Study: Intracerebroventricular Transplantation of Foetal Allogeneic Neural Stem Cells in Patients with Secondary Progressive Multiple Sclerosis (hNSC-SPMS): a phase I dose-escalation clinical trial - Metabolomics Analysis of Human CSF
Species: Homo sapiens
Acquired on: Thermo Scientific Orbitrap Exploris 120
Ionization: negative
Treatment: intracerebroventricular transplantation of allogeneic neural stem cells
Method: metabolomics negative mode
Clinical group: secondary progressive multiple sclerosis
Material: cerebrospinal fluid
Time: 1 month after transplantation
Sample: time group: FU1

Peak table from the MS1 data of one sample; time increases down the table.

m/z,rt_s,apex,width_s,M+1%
127.8973,164,8.4e4,4,-
167.0447,164,7.7e4,3,-
439.2834,164,6.8e4,1,-
720.1491,164,6.8e4,2,-
898.1820,164,5.8e5,6,-
645.1303,164,4.7e5,5,-
787.0510,164,1.9e5,1,-
785.0533,164,1.8e5,2,-
721.1463,164,1.1e5,4,-
606.3792,164,8.5e4,5,-
116.9510,164,7.5e4,1,-
168.0373,164,6.3e4,4,-
818.1780,165,9.6e4,4,-
883.2104,165,7.9e4,2,-
375.0421,165,7.4e4,3,-
743.5421,165,7.4e4,3,-
93.0013,165,7.0e4,2,-
99.9257,165,5.3e5,2,-
647.1277,165,3.2e5,5,57
609.1535,165,2.6e5,5,55
685.1151,165,1.6e5,2,60
166.0405,165,1.4e6,4,-
300.0256,165,5.4e5,2,-
301.0234,165,3.3e5,2,-
373.0453,165,2.9e5,5,-
725.0873,165,2.2e5,1,52
93.0207,165,1.5e5,5,-
241.0390,165,1.4e5,5,-
207.1058,165,1.1e5,5,-
149.0096,165,1.2e6,2,-
894.2056,165,1.1e6,4,78
372.0647,165,9.2e5,2,12
298.0464,165,7.4e5,3,-
373.0628,165,7.2e5,2,28
225.0619,165,3.7e5,4,-
136.8632,165,3.2e5,7,-
387.0973,165,3.0e5,4,-
646.1310,165,2.8e5,5,-
599.0606,165,1.9e5,2,-
74.9908,165,1.8e5,2,-
643.0862,165,1.8e5,1,-
660.0764,165,1.8e5,1,-
797.1263,165,1.4e5,2,-
614.0763,165,1.1e5,2,-
929.1322,165,7.9e4,4,-
74.9901,165,6.9e4,4,-
211.0463,165,6.8e4,2,-
584.0786,166,1.1e6,1,-
585.0789,166,6.7e5,1,39
561.0529,166,6.3e5,1,32
891.2313,166,3.1e5,2,71
315.0578,166,2.8e5,3,-
92.0217,166,1.7e5,4,-
613.0755,166,1.4e5,2,-
151.0065,166,1.3e5,1,-
715.0169,166,1.2e5,1,-
579.1247,166,1.1e5,4,-
639.0193,166,2.7e5,1,57
243.0533,166,1.7e5,3,-
150.0092,166,1.4e5,3,-
583.1198,166,1.1e6,1,31
595.1018,166,9.7e5,1,42
302.9849,166,8.9e5,1,-
451.0572,166,7.7e5,1,-
493.0694,166,6.5e5,1,-
435.0455,166,3.6e5,1,-
565.1089,166,3.0e5,1,-
625.1299,166,1.2e5,1,-
445.0845,167,1.1e6,3,-
526.1324,167,3.9e5,2,-
575.1092,168,1.3e6,2,47
683.1725,168,1.1e6,1,51
543.1194,168,7.9e5,2,33
417.0715,168,6.6e5,2,-
449.0435,168,6.3e5,2,-
550.1275,168,5.3e5,2,-
449.0978,168,5.2e5,1,-
590.1588,168,4.7e5,2,-
549.1318,168,4.7e5,2,-
565.1641,168,4.6e5,2,-
446.0844,168,4.3e5,2,-
546.1331,168,3.0e5,2,-
505.1220,168,9.0e5,2,-
874.4909,168,3.1e5,3,-
817.1557,168,2.0e5,2,-
506.1187,168,8.4e5,2,-
790.0372,168,4.4e5,2,-
878.2164,169,1.3e6,3,-
132.9002,169,2.7e5,1,-
135.8948,169,5.0e5,2,-
788.5447,169,4.3e5,10,-
599.0605,169,3.1e5,1,-
512.3618,169,2.3e5,2,-
407.2656,169,1.8e5,3,-
387.0972,169,1.7e5,2,-
885.5502,169,1.6e5,1,-
372.2756,169,9.1e5,1,20
255.2330,169,7.5e5,2,-
776.5602,169,5.1e5,2,41
613.5415,169,2.9e5,1,-
